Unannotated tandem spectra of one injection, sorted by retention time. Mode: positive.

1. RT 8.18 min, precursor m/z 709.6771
60.0468 : 1970
84.0456 : 1088
86.0975 : 952
102.0590 : 1399
106.0528 : 9771
129.1060 : 1724
217.0879 : 1282
635.1500 : 1699
635.3519 : 1605
635.5574 : 1722
638.5512 : 1301
638.7607 : 1798
638.9597 : 1084
655.5782 : 5815
655.7725 : 10000
655.9741 : 5015
656.1756 : 3330
657.7606 : 961
657.9697 : 1464
658.1679 : 1070
661.1711 : 1665
661.3771 : 3721
661.5759 : 2722
661.7747 : 942
694.9608 : 897
707.2480 : 3120
707.3901 : 3328
707.5284 : 2164

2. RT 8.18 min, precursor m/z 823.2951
60.0435 : 253
70.0702 : 169
72.0831 : 169
86.0988 : 169
106.0542 : 422
129.1028 : 169
403.3200 : 169
483.2507 : 169
491.2169 : 169
514.2849 : 169
655.5782 : 337
655.7689 : 699
655.9741 : 422
661.3735 : 422
707.2480 : 253
707.3901 : 816
769.4301 : 253
773.9313 : 253
788.9464 : 169
803.0977 : 253
805.7842 : 422
806.1194 : 337
810.4545 : 337
810.6146 : 337
810.7786 : 631
820.7855 : 253
821.0674 : 253
823.2918 : 10000

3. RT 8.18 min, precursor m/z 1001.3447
40.9056 : 377
184.0774 : 377
338.2200 : 188
344.0394 : 188
359.8203 : 188
363.1255 : 188
365.1502 : 188
367.2533 : 188
369.0897 : 188
370.1137 : 188
403.3425 : 188
407.9535 : 188
427.5188 : 188
427.6583 : 188
428.9817 : 188
429.8699 : 188
797.9206 : 377
823.0579 : 188
823.2958 : 8047
823.4612 : 3730
823.6386 : 8252
823.7999 : 6411
823.9613 : 753
824.0984 : 188
824.5262 : 188
825.3375 : 188
997.9388 : 377
1001.3469 : 10000

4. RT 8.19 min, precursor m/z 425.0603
60.9157 : 2500
81.0465 : 2500
120.9684 : 2500
122.0761 : 10000
123.0844 : 2500
127.0876 : 2500
160.9630 : 2500
175.1617 : 2500
194.9396 : 2500
220.0592 : 2500
224.0360 : 2500
247.1114 : 2500
260.0638 : 2500
264.1935 : 2500
271.1048 : 2142
271.3084 : 2142
274.7662 : 2500
275.7502 : 2142
275.9626 : 2142
276.7148 : 2142
278.2552 : 2142
278.8205 : 2142
280.0703 : 2142
299.8366 : 2142
303.9879 : 5000
306.7040 : 2142
386.7211 : 2500
419.4157 : 2500

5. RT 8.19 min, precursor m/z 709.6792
60.0457 : 2517
70.0655 : 948
84.0817 : 1138
102.0562 : 1527
106.0528 : 10000
129.1045 : 1516
217.0881 : 1207
635.1469 : 1531
635.3488 : 3105
635.5543 : 2047
638.7611 : 1459
638.9565 : 1819
652.3763 : 749
655.5750 : 4565
655.7729 : 9604
655.9780 : 7197
656.1796 : 3721
657.7754 : 1886
657.9736 : 2052
658.1683 : 780
661.1678 : 1835
661.3702 : 4343
661.5763 : 3823
661.7859 : 1467
707.1102 : 964
707.2559 : 2524
707.3868 : 2859
707.5325 : 2281

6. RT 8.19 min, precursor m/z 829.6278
60.0446 : 2824
106.0528 : 5022
129.1045 : 4705
198.1353 : 1883
226.1297 : 1883
635.5507 : 2824
638.9565 : 2824
655.5750 : 4705
655.7729 : 9549
655.9744 : 4705
656.1868 : 2824
656.3812 : 2824
657.7610 : 2824
661.1714 : 2824
707.2410 : 2824
707.3868 : 3766
709.9608 : 3766
716.3635 : 2824
773.9240 : 2824
778.4031 : 2824
785.4375 : 2824
805.9602 : 2824
806.1238 : 2824
810.4510 : 4705
810.6190 : 3766
810.7831 : 10000
826.4810 : 3766
829.6313 : 2824

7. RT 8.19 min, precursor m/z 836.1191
56.0419 : 2000
84.0805 : 2000
169.9246 : 2000
354.2334 : 2000
392.8948 : 2000
394.0936 : 2000
478.2529 : 2000
478.8124 : 2000
479.5077 : 2000
579.5824 : 2000
588.2012 : 2000
603.9914 : 2000
650.4573 : 2000
656.9322 : 2000
661.7715 : 2000
661.9559 : 2000
691.7786 : 2000
704.3400 : 2000
707.3942 : 2000
726.6198 : 2000
737.8994 : 2000
828.9514 : 3999
829.1295 : 3999
829.3196 : 3999
829.4573 : 10000
829.6394 : 6001
829.7770 : 3999
829.9592 : 3999

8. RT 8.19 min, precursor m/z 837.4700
100.0712 : 2000
104.9385 : 2000
105.8691 : 2000
129.0997 : 2000
273.1194 : 2000
356.0873 : 2000
385.2412 : 2000
423.4635 : 2000
433.8245 : 2000
453.0568 : 2000
461.4864 : 2000
506.2124 : 2000
529.9817 : 2000
533.9589 : 2000
538.3487 : 2000
569.1582 : 2000
584.3254 : 2000
604.7135 : 2000
613.2067 : 2000
634.3644 : 2000
649.4219 : 2000
674.1827 : 2000
705.1943 : 2000
821.4384 : 3999
829.7811 : 6001
835.7834 : 3999
835.9581 : 7998
837.4785 : 10000

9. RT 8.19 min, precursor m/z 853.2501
72.0856 : 1511
86.0989 : 10000
87.1020 : 1511
166.0920 : 1511
189.8771 : 756
197.1316 : 756
204.0902 : 756
213.0854 : 756
223.1198 : 2266
270.1800 : 756
287.1539 : 1511
288.1598 : 756
326.1943 : 756
343.2112 : 756
823.4656 : 1511
823.6310 : 1511
823.8085 : 1511
823.9739 : 1511
830.1334 : 1511
831.4053 : 1511
833.8466 : 1511
835.9419 : 1511
836.2873 : 2266
837.1288 : 1511
837.4541 : 3777
837.6290 : 1511
837.8039 : 2266
837.9504 : 1511

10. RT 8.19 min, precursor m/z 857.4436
86.0976 : 208
184.0756 : 208
204.0983 : 208
597.3129 : 208
631.6664 : 208
822.0749 : 208
822.2643 : 208
822.4819 : 208
823.7964 : 208
825.7337 : 208
827.7905 : 521
827.9482 : 7358
828.1262 : 9302
828.2920 : 10000
828.4619 : 6367
828.6237 : 1126
828.8098 : 312
834.1672 : 208
837.9504 : 208
838.2921 : 312
839.8879 : 208
840.7639 : 208
840.9513 : 312
841.1184 : 417
841.2773 : 417
841.4526 : 417
850.2772 : 208
851.7778 : 208

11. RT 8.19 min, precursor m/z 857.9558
86.0989 : 399
143.1252 : 199
669.6727 : 199
822.4618 : 199
822.6835 : 199
827.7825 : 199
827.9684 : 498
828.1302 : 4600
828.2880 : 6528
828.4619 : 10000
828.6237 : 5859
828.7815 : 2102
828.9636 : 1785
829.1173 : 199
829.3035 : 199
831.0730 : 199
838.4386 : 199
838.6258 : 199
838.9555 : 199
840.0916 : 199
841.4608 : 498
841.6320 : 199
841.7707 : 299
841.9583 : 199
842.2764 : 199
842.4313 : 199
852.2823 : 199
855.6089 : 199

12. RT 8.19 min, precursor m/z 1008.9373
184.0795 : 1641
252.1496 : 1094
287.1563 : 1094
325.1367 : 1094
487.1763 : 1641
488.2098 : 1094
809.6350 : 1094
812.3285 : 1094
828.1262 : 1641
828.3041 : 1641
828.4538 : 10000
828.6359 : 2734
828.7977 : 1641
829.1173 : 1094
830.2913 : 1094
841.7870 : 1094
841.9583 : 1094
857.8631 : 1094
858.1142 : 1094
863.6562 : 1094
910.9273 : 1094
924.9315 : 1094
928.6194 : 1094
963.1921 : 1094
1001.9479 : 1641
1005.3539 : 3984
1005.5455 : 7993
1005.7550 : 2188

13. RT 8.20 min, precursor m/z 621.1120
56.0534 : 553
60.0468 : 3059
70.0667 : 2771
84.0470 : 5107
86.0976 : 1765
87.0561 : 553
88.0463 : 1251
101.0747 : 2712
102.0576 : 6089
104.0564 : 737
106.0528 : 10000
107.0553 : 737
129.1061 : 5742
130.0531 : 988
157.0978 : 553
183.1653 : 737
187.0814 : 737
198.1353 : 553
211.1512 : 553
215.1439 : 553
217.0943 : 1361
226.1297 : 1427
227.0754 : 922
243.1508 : 553
514.2916 : 922
543.3067 : 922
585.2804 : 1268
615.7498 : 737

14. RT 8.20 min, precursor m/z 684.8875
60.0468 : 794
70.0702 : 1191
84.0457 : 1985
86.0963 : 1191
102.0562 : 1985
106.0528 : 1588
129.1061 : 1191
130.0483 : 794
148.0716 : 1191
217.0860 : 794
244.1314 : 794
313.2087 : 794
355.1041 : 794
402.2343 : 794
543.3002 : 1588
631.9491 : 1191
635.3594 : 1588
635.5543 : 1191
638.5480 : 1588
638.7469 : 1191
638.9529 : 1191
652.3727 : 1191
655.5714 : 1985
655.7765 : 10000
655.9888 : 4451
656.3920 : 1588
657.9628 : 1588
661.3738 : 1985

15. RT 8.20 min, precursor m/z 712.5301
60.0435 : 10000
69.0703 : 5000
84.0444 : 5000
106.0572 : 5000
129.1045 : 7500
195.1202 : 5000
203.0976 : 2500
212.0876 : 2500
216.1201 : 2500
217.0943 : 5000
228.1461 : 2500
255.8812 : 2500
372.1987 : 2500
629.7570 : 5000
635.1398 : 5000
635.3523 : 5000
635.7455 : 7500
638.7540 : 5000
638.9636 : 5000
652.3691 : 5000
655.5858 : 7500
655.7765 : 10000
655.9852 : 10000
657.7646 : 5000
658.1755 : 5000
659.5860 : 5000
661.3738 : 7500
661.5871 : 5000

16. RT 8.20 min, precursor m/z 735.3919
60.0446 : 3110
70.0667 : 3110
102.0590 : 4666
106.0514 : 10000
129.1093 : 3110
197.1296 : 1555
213.1388 : 1555
217.0818 : 1555
240.1404 : 1555
258.1093 : 1555
272.0775 : 1555
337.1639 : 1555
344.1856 : 1555
351.1401 : 1555
381.2272 : 1555
514.2788 : 3110
637.1496 : 3110
638.9529 : 3110
656.3776 : 3110
658.1647 : 3110
659.3694 : 3110
661.5763 : 3110
709.6837 : 3110
710.1068 : 3110
710.2566 : 3110
710.3914 : 3110
712.3668 : 3110
713.1022 : 3110

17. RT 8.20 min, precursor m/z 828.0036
106.0528 : 1811
129.1045 : 2218
226.1213 : 1263
292.1216 : 1263
745.1783 : 1578
745.4124 : 3097
773.6816 : 1578
773.9240 : 5044
774.1821 : 1910
792.4481 : 1263
810.4550 : 6201
810.6070 : 5112
810.7871 : 7898
810.9552 : 6803
818.6695 : 1263
824.9625 : 7048
825.1200 : 9463
825.2814 : 10000
825.4591 : 9048
825.5803 : 2270
825.7297 : 5269
825.9033 : 1901
826.2144 : 2857
826.4689 : 6878

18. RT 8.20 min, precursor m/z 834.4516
325.1216 : 225
355.0724 : 112
355.1783 : 225
367.0542 : 112
596.9695 : 225
745.4316 : 225
748.3813 : 225
773.6855 : 225
774.2055 : 225
774.4401 : 225
793.9482 : 225
810.6230 : 225
810.7871 : 225
825.1240 : 337
825.3784 : 225
825.8549 : 225
826.7315 : 225
826.9537 : 225
827.7986 : 3521
827.9604 : 7471
828.1221 : 10000
828.2798 : 8145
828.4578 : 3838
828.6318 : 1470
830.4978 : 225
831.4661 : 225
832.0457 : 225
834.4513 : 3955

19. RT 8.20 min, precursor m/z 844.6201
173.1328 : 580
184.0680 : 290
217.1171 : 290
294.8059 : 290
356.0794 : 290
363.1390 : 290
465.4893 : 290
471.3841 : 290
652.4517 : 290
661.8871 : 290
824.6194 : 580
827.9766 : 580
828.1262 : 7959
828.2960 : 5444
828.4538 : 5298
828.6196 : 1160
828.7936 : 580
829.1173 : 580
831.4377 : 580
831.8916 : 580
834.1266 : 580
834.2849 : 2581
834.4391 : 10000
834.6137 : 5864
834.7842 : 3721
834.9548 : 1160
841.7829 : 870
841.9542 : 580

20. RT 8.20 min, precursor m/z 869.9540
42.9300 : 574
204.0923 : 574
222.0987 : 1721
505.2168 : 574
528.2198 : 574
530.0108 : 574
606.4531 : 574
614.4045 : 574
653.9818 : 574
826.4567 : 1147
827.9563 : 2295
828.1343 : 5371
828.2839 : 10000
828.4619 : 4863
828.6237 : 2869
828.7815 : 1147
829.4451 : 1147
834.4513 : 1147
834.6218 : 1147
834.7802 : 1147
841.1225 : 1147
841.9623 : 1147
844.6151 : 1147
844.7744 : 1147
852.3521 : 1721
865.2842 : 1147
865.4661 : 1147
865.6398 : 1147

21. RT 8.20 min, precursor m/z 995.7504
227.8893 : 646
248.9152 : 646
257.7572 : 646
281.8206 : 646
295.9242 : 646
299.8075 : 646
407.4798 : 646
484.1288 : 646
516.0460 : 1293
524.5312 : 646
536.9605 : 646
541.3005 : 646
788.4179 : 646
789.7997 : 646
810.9391 : 1293
825.4753 : 646
825.9033 : 646
826.1093 : 646
826.9417 : 646
827.7905 : 646
827.9442 : 646
828.1302 : 10000
828.2920 : 2585
828.4578 : 1938
828.6318 : 1293
865.4578 : 1293
865.6191 : 1938
951.3434 : 1293

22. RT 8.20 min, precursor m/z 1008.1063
86.0976 : 6953
184.0833 : 1390
262.8771 : 1390
265.0326 : 1390
272.1355 : 1390
287.1563 : 2781
322.8096 : 1390
325.1266 : 10000
347.8429 : 1390
353.6966 : 1390
359.1996 : 1390
455.3301 : 1390
487.1949 : 5562
490.1836 : 1390
493.2501 : 1390
649.2535 : 5562
696.5663 : 1390
811.3354 : 2781
982.1001 : 2781
988.3596 : 5562
988.5673 : 2781
988.7485 : 2781
995.5656 : 4172
995.7563 : 2781
996.1333 : 4172
996.3506 : 2781
996.5547 : 2781
1005.3228 : 2781

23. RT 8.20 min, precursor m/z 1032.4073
193.0097 : 1257
204.0983 : 5029
222.1049 : 10000
226.1973 : 1257
246.1337 : 1257
248.1331 : 1257
321.3568 : 1257
321.7272 : 1257
325.1241 : 8325
366.1555 : 2515
384.1689 : 5029
487.1980 : 5029
496.9933 : 1257
528.2166 : 3772
546.2359 : 2515
649.2357 : 2515
690.2787 : 3772
708.3028 : 3772
852.3521 : 3772
870.3433 : 5029
988.5673 : 3772
993.1548 : 2515
993.5668 : 2515
993.7528 : 2515
997.5488 : 2515
1008.0294 : 2515
1014.4022 : 6289
1032.4036 : 9731

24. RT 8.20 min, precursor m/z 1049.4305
163.0685 : 1456
204.0943 : 3640
205.9153 : 728
222.1049 : 10000
273.0961 : 728
325.1241 : 6206
366.1474 : 1456
384.1717 : 3640
487.1825 : 2184
528.2101 : 2184
546.2195 : 2184
649.2571 : 1456
690.2750 : 1456
708.2841 : 2184
825.9922 : 1456
852.3193 : 2913
870.3724 : 3623
991.7690 : 1456
993.3674 : 1456
993.5402 : 1456
998.5610 : 1456
1003.1227 : 1456
1010.1365 : 1456
1014.3887 : 6826
1015.1543 : 1456
1032.3945 : 9844
1032.5571 : 1456
1032.8641 : 1456

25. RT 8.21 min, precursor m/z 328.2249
57.0797 : 5000
70.0643 : 5000
83.0309 : 5000
98.9887 : 5000
113.1075 : 5000
116.0726 : 5000
125.0976 : 5000
138.0678 : 5000
163.0361 : 5000
174.7935 : 5000
175.1244 : 10000
180.0649 : 10000
181.0487 : 5000
184.0774 : 5000
186.9352 : 5000
195.2339 : 5000
198.0778 : 5000
208.1618 : 5000
209.1240 : 5000
229.0979 : 5000
235.2026 : 5000
236.1238 : 5000
237.1096 : 5000
250.8589 : 5000
254.1529 : 5000
257.1595 : 5000
264.1317 : 5000
274.1839 : 5000

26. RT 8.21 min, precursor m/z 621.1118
44.0533 : 620
60.0457 : 6538
70.0666 : 4338
84.0482 : 5479
85.0341 : 465
86.1014 : 1687
87.0586 : 620
88.0383 : 775
101.0746 : 2207
102.0561 : 6196
104.0535 : 1647
106.0513 : 10000
107.0581 : 465
114.0571 : 465
129.1044 : 4521
130.0515 : 997
183.1538 : 775
187.0755 : 927
195.1200 : 465
217.0879 : 1720
226.1253 : 1122
240.1533 : 620
244.1378 : 1831
274.1095 : 620
355.1754 : 620
442.2511 : 620
543.2997 : 620
585.2732 : 1439

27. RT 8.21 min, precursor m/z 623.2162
60.0468 : 3999
70.0678 : 3999
86.1014 : 3999
102.0590 : 3999
106.0528 : 10000
129.1044 : 6001
168.0683 : 2000
170.0491 : 2000
183.1500 : 3999
184.0812 : 2000
185.0989 : 2000
187.0755 : 2000
197.1394 : 2000
199.0779 : 2000
217.0879 : 3999
226.1211 : 2000
237.7723 : 2000
240.1490 : 3999
243.1353 : 3999
244.1334 : 3999
250.9903 : 2000
256.1058 : 2000
258.1205 : 2000
259.9888 : 2000
285.1876 : 2000
291.9268 : 2000
585.2732 : 10000
586.2800 : 3999

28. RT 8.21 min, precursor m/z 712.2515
60.0468 : 2649
70.0631 : 2649
101.0732 : 2649
102.0590 : 2649
106.0557 : 10000
166.8026 : 1324
210.0945 : 1324
217.0921 : 2649
226.1338 : 1324
228.1396 : 1324
240.1119 : 2649
313.0841 : 1324
317.6563 : 1324
369.1841 : 1324
374.2700 : 1324
376.3964 : 1324
429.7242 : 1324
545.6937 : 1324
550.3556 : 1324
562.7219 : 1324
585.8377 : 2649
598.2677 : 1324
619.3431 : 2649
648.9452 : 2649
659.1669 : 3975
661.1710 : 2649
661.3625 : 2649
712.2538 : 2649

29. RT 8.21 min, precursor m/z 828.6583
70.0666 : 2051
84.0843 : 3908
106.0528 : 2565
129.1044 : 10000
187.0774 : 2051
226.1317 : 2051
745.4080 : 2051
774.1815 : 2051
810.9426 : 6987
811.1307 : 2051
811.2868 : 2051
818.6609 : 2051
825.3011 : 2051
825.4504 : 2565
825.6241 : 3908
825.8866 : 3860
826.9694 : 2565

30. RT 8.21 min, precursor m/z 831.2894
70.0690 : 239
106.0542 : 239
129.1092 : 239
209.1809 : 119
217.0879 : 239
226.1190 : 119
313.1910 : 119
319.8769 : 119
616.7856 : 239
763.1393 : 119
769.6833 : 358
770.4321 : 119
810.9266 : 239
823.7433 : 239
825.4706 : 239
825.7977 : 358
826.0643 : 239
826.7107 : 239
827.9679 : 239
828.1337 : 358
828.2874 : 7285
828.4653 : 10000
828.6231 : 7695
828.7971 : 4208
828.9670 : 478
829.1370 : 239
829.2422 : 239
831.2993 : 478

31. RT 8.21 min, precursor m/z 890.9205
200.1401 : 312
227.0731 : 312
254.0588 : 312
266.9301 : 312
276.8994 : 312
277.9387 : 312
323.1149 : 312
368.0751 : 312
472.0980 : 312
518.6796 : 312
523.3052 : 312
664.2751 : 312
674.9304 : 312
695.0978 : 312
702.9899 : 312
730.4467 : 312
733.3439 : 312
774.6391 : 624
828.2833 : 624
828.4694 : 624
830.9631 : 624
831.1210 : 1248
831.2913 : 1248
831.4614 : 4910
831.6154 : 10000
831.7816 : 5537
831.9559 : 936
890.9113 : 936

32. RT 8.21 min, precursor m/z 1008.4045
86.0936 : 1866
176.0145 : 933
216.8126 : 933
223.9728 : 933
287.1490 : 933
325.1289 : 9067
411.1188 : 933
437.0706 : 933
484.8120 : 933
487.1884 : 10000
505.1912 : 933
524.0096 : 933
549.5876 : 933
569.5938 : 933
576.2778 : 933
625.6511 : 1866
649.2531 : 3733
811.2868 : 3733
831.2913 : 1866
831.4695 : 1866
831.6235 : 4666
831.7938 : 3733
831.9478 : 1866
890.7183 : 2800
890.9113 : 1866
891.1042 : 1866
891.3056 : 2800
988.7699 : 3733

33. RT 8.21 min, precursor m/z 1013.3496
199.1037 : 323
219.0574 : 323
248.0821 : 323
256.0789 : 323
259.0131 : 323
302.1136 : 323
324.1718 : 323
330.8224 : 323
473.5587 : 323
487.1511 : 323
516.5725 : 323
525.3358 : 323
528.3875 : 323
579.7241 : 323
584.5798 : 323
770.0265 : 645
910.4008 : 645
990.5339 : 645
993.1718 : 645
993.3490 : 968
993.5660 : 3740
993.7477 : 10000
993.9470 : 4255
994.1730 : 1290
994.3414 : 645
1008.3812 : 968
1008.9391 : 645
1013.3633 : 4355

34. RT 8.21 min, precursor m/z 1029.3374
180.8370 : 948
194.1338 : 948
212.1140 : 948
215.8824 : 948
218.2324 : 948
220.1279 : 948
276.2776 : 948
301.6693 : 948
307.0657 : 948
315.2213 : 948
344.2714 : 948
347.7823 : 948
353.6620 : 948
374.1912 : 948
379.6508 : 948
382.2374 : 948
409.0612 : 948
434.5065 : 948
993.3313 : 1896
993.5527 : 9819
993.7654 : 8218
993.9426 : 10000
994.1464 : 9009
994.9354 : 1896
1009.9482 : 1896
1010.1492 : 1896
1013.3454 : 1896
1029.3345 : 3792

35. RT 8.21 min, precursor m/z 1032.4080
126.0582 : 735
163.0648 : 1471
186.0830 : 735
204.0921 : 6392
222.1006 : 10000
291.0822 : 735
294.9288 : 735
325.1239 : 3083
364.3637 : 735
366.1525 : 2539
384.1687 : 6479
465.3828 : 735
487.1977 : 735
528.2162 : 1471
546.2224 : 3538
690.2635 : 1471
708.2799 : 1838
807.8480 : 735
852.3515 : 2505
853.3242 : 735
870.3303 : 4885
993.3623 : 1104
993.5572 : 1838
993.7477 : 1104
993.9382 : 1471
994.1509 : 1838
1014.3835 : 4221
1032.4164 : 7407

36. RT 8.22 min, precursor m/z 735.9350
70.0690 : 10000
86.1014 : 2321
169.1431 : 2321
184.9881 : 1160
185.1047 : 3481
188.1554 : 1160
189.1379 : 1160
197.1315 : 2321
217.0900 : 2321
240.1511 : 2321
282.1578 : 1160
284.1680 : 2321
311.1946 : 1160
330.1581 : 1160
395.4252 : 2321
415.2467 : 1160
435.2158 : 1160
436.2924 : 1160
540.2837 : 1160
545.1193 : 1160
545.9761 : 1160
564.1063 : 2321
593.3417 : 2321
593.6807 : 2321
610.1371 : 3481
610.3906 : 2321
724.9042 : 2321
725.4189 : 2321

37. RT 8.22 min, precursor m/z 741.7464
70.0666 : 5000
99.0069 : 2500
105.9602 : 2500
156.9515 : 2500
157.1118 : 2500
179.1439 : 2500
206.0705 : 2500
211.0428 : 2500
214.1246 : 2500
228.0738 : 2500
232.8484 : 2500
238.0085 : 2500
240.1446 : 5000
284.1656 : 2500
296.3666 : 2500
353.1996 : 2500
380.2206 : 2500
391.4807 : 2500
434.9666 : 2500
452.2731 : 2500
455.2368 : 2500
521.0123 : 2500
564.0996 : 5000
610.1198 : 10000
610.3802 : 7500
643.9498 : 5000
725.3924 : 5000
741.7482 : 7500

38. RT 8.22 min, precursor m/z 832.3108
84.0817 : 7495
129.1060 : 10000
184.0831 : 2500
209.1037 : 2500
213.1386 : 2500
244.1444 : 2500
257.1257 : 2500
286.0189 : 2500
292.3424 : 2500
295.1123 : 2500
355.0853 : 5000
429.1184 : 5000
486.2954 : 2500
490.0246 : 2500
512.0563 : 2500
537.3087 : 2500
603.9461 : 5000
654.8011 : 2500
670.3452 : 2500
674.3829 : 2500
706.2691 : 5000
710.4958 : 2500
710.6831 : 2500
741.5683 : 2500
741.9052 : 7495
817.4670 : 5000
827.7333 : 5000
829.5457 : 5000

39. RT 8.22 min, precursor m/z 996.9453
238.8744 : 308
241.0863 : 308
272.9357 : 308
288.9617 : 308
308.7475 : 308
315.3810 : 308
324.0984 : 308
397.6949 : 308
447.3462 : 308
470.3134 : 308
477.8316 : 308
534.3775 : 308
545.7791 : 616
556.6907 : 308
602.6136 : 308
611.2103 : 308
632.6165 : 308
688.3264 : 308
775.8090 : 308
831.7816 : 1232
831.9640 : 1232
832.1262 : 10000
832.2883 : 6089
832.4667 : 1541
832.6330 : 1232
832.8074 : 925
948.0036 : 616
996.9534 : 1827

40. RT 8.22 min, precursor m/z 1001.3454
209.1362 : 343
217.1438 : 1028
217.8651 : 343
233.9262 : 343
245.1402 : 685
245.2920 : 343
246.1512 : 343
303.9950 : 343
326.9332 : 343
327.8842 : 343
512.2122 : 343
532.1901 : 343
544.0829 : 343
602.1135 : 343
711.7025 : 343
714.1567 : 343
765.6143 : 343
768.6583 : 343
782.3992 : 343
832.1383 : 1028
832.3005 : 685
996.7537 : 685
996.9489 : 1714
997.1486 : 1714
997.3350 : 685
997.5525 : 685
997.7478 : 1028
1001.3423 : 10000

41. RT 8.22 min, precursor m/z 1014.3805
163.0630 : 5000
187.9916 : 2500
204.0981 : 10000
217.1438 : 2500
255.1958 : 2500
258.0730 : 2500
308.9253 : 2500
325.1315 : 5000
366.1579 : 2500
366.3112 : 2500
400.2072 : 2500
495.9064 : 2500
501.1498 : 2500
528.1969 : 2500
608.8118 : 5000
690.2783 : 10000
852.3392 : 5000
979.4015 : 5000
993.9559 : 5000
994.9398 : 5000
995.1481 : 5000
995.3344 : 7495
1001.1288 : 7495
1001.3512 : 7495
1001.5513 : 7495
1001.7559 : 5000
1001.9606 : 5000
1002.1563 : 5000

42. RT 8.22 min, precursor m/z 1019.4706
164.0983 : 868
186.8948 : 868
199.8639 : 868
200.1083 : 868
212.7695 : 868
261.2753 : 868
270.2468 : 868
338.6982 : 868
365.7520 : 868
368.8386 : 868
394.9363 : 868
413.7846 : 868
485.4621 : 868
507.0756 : 868
545.8185 : 868
580.0389 : 1736
632.1783 : 868
684.3537 : 868
776.7371 : 868
830.3312 : 868
831.9194 : 868
921.9542 : 868
995.3166 : 1736
1001.4713 : 1736
1014.3388 : 1736
1014.5716 : 2603
1016.3316 : 1736
1019.4658 : 10000

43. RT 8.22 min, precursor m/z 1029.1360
212.7941 : 2000
281.0117 : 2000
306.1133 : 2000
333.1628 : 2000
396.8797 : 2000
565.0847 : 2000
719.8918 : 2000
760.0211 : 2000
791.1821 : 2000
829.2625 : 2000
836.2745 : 2000
837.9783 : 2000
855.0657 : 2000
872.2925 : 2000
909.2732 : 2000
912.9213 : 2000
965.6573 : 2000
979.2036 : 2000
979.3839 : 2000
979.6390 : 2000
989.9634 : 2000
992.4456 : 2000
993.7698 : 3999
993.9648 : 10000
994.1597 : 3999
994.3680 : 6001
1001.5736 : 3999
1019.4792 : 6001

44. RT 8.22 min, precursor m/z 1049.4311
186.0811 : 536
204.0941 : 1609
222.1090 : 4202
265.8612 : 536
266.1661 : 536
298.1839 : 536
325.1213 : 2146
356.2197 : 536
361.7422 : 536
366.1687 : 1073
384.1631 : 2683
425.0524 : 536
445.5140 : 536
466.8848 : 536
487.1853 : 1609
528.2033 : 1609
546.2388 : 1609
649.2137 : 1073
690.2930 : 1073
708.2799 : 1609
811.2948 : 1073
852.3433 : 2146
870.3344 : 5557
993.7521 : 1073
994.1686 : 1073
1014.3791 : 3230
1032.4209 : 10000
1049.4468 : 1073

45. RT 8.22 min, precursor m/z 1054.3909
208.2551 : 64
230.2118 : 64
243.1266 : 64
257.9489 : 64
350.4213 : 64
357.1460 : 64
371.2040 : 64
384.1714 : 64
427.7018 : 64
446.4786 : 64
449.5306 : 64
483.5225 : 64
486.4473 : 64
487.1915 : 64
524.8206 : 64
554.2297 : 64
592.9241 : 64
610.4566 : 64
611.9402 : 64
746.4713 : 129
801.8355 : 64
852.3105 : 129
862.8669 : 64
993.5483 : 129
1014.4059 : 129
1032.3938 : 322
1042.5562 : 129
1054.3832 : 10000

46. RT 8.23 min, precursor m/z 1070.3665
210.7857 : 436
216.8374 : 436
223.0210 : 436
270.3045 : 436
275.3370 : 436
282.7530 : 436
296.7248 : 436
298.1694 : 436
313.0443 : 436
440.9251 : 436
533.1080 : 436
540.8719 : 436
549.2780 : 436
552.4941 : 436
575.4044 : 436
583.2350 : 436
586.2051 : 436
590.1520 : 436
592.1202 : 436
726.0057 : 436
791.1781 : 872
909.2901 : 872
911.8516 : 872
1035.1682 : 872
1054.3785 : 10000
1054.7574 : 872
1055.4193 : 872
1070.3558 : 6411

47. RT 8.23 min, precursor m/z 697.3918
70.0666 : 10000
85.0393 : 6665
86.0949 : 10000
102.0561 : 6665
129.1060 : 6665
148.0612 : 10000
184.0831 : 6665
211.1020 : 3333
213.0914 : 3333
221.0880 : 3333
224.1452 : 3333
271.8293 : 6665
373.1859 : 3333
376.7755 : 3333
377.4550 : 3333
382.2043 : 3333
383.3895 : 3333
385.6961 : 3333
406.9264 : 6665
467.9724 : 6665
534.2800 : 6665
549.3965 : 6665
635.1392 : 6665
655.5671 : 10000
655.7831 : 6665
655.9882 : 10000
656.1646 : 6665
661.3769 : 6665

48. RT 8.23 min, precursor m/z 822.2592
70.0690 : 251
78.0644 : 251
84.0817 : 251
86.1001 : 376
129.1060 : 251
140.1031 : 251
343.8829 : 125
344.1019 : 125
346.1279 : 125
355.1700 : 125
357.7704 : 125
359.7375 : 125
363.2084 : 125
367.1212 : 125
385.6630 : 125
386.2097 : 125
389.0957 : 125
398.0733 : 125
412.9330 : 125
593.3553 : 251
609.5575 : 251
635.5573 : 251
638.3131 : 251
653.7081 : 125
655.9810 : 251
803.4599 : 376
805.6484 : 251
822.2636 : 10000

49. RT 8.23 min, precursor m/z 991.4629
47.0743 : 755
72.0819 : 755
86.1001 : 755
120.0812 : 755
156.1461 : 755
319.2111 : 755
355.1859 : 755
382.2593 : 755
384.6839 : 755
387.1382 : 378
389.3480 : 378
400.3533 : 378
402.2452 : 378
440.7096 : 755
470.2310 : 755
487.1945 : 755
782.3558 : 755
821.8647 : 1132
822.0701 : 1510
822.2676 : 2048
822.4772 : 1510
822.6666 : 755
832.3530 : 755
845.5172 : 755
861.1915 : 755
894.5685 : 755
988.4781 : 755
991.4584 : 10000

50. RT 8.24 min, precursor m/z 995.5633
204.0961 : 6667
238.9743 : 6667
280.2230 : 6667
286.8156 : 3333
286.9774 : 3333
297.1800 : 3333
318.8321 : 3333
394.7603 : 6667
482.3921 : 6667
504.0893 : 3333
505.5734 : 3333
526.4412 : 6667
530.2692 : 3333
531.8302 : 3333
534.3579 : 3333
535.8241 : 3333
539.5815 : 3333
654.5385 : 6667
706.4371 : 3333
708.0853 : 3333
711.0015 : 3333
712.7188 : 3333
803.0934 : 6667
976.1450 : 6667
976.3294 : 6667
991.5425 : 10000
991.6841 : 6667
992.2020 : 6667

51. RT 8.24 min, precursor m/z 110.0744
40.0170 : 833
42.0360 : 972
43.0064 : 833
43.9256 : 833
46.0387 : 833
46.9076 : 833
47.0675 : 833
54.0369 : 972
56.0513 : 7964
60.9804 : 833
66.0349 : 1945
67.9188 : 972
68.0486 : 833
68.9267 : 833
69.0516 : 833
72.9196 : 833
81.0451 : 2917
82.0541 : 3889
83.0641 : 10000
83.9632 : 833
86.0740 : 833
88.8948 : 833
91.9996 : 833
93.0499 : 3889
93.9019 : 833
98.0611 : 972
99.9292 : 833
110.0731 : 1945

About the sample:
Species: Homo sapiens
Mass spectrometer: ABI Sciex 6600 TripleTOF
Study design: Untargeted metabolomics of MCF-7 breast cancer cells comparing control cells with YEATS4 knockdown cells. The study tests how this histone crotonylation reader affects fatty acid metabolism. Pooled QC samples were also run.
Preparation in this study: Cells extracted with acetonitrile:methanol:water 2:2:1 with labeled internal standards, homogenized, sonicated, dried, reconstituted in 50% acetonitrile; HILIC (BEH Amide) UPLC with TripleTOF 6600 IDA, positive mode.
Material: breast cancer cells
Strain: MCF-7
Genotype: wild type
Sample: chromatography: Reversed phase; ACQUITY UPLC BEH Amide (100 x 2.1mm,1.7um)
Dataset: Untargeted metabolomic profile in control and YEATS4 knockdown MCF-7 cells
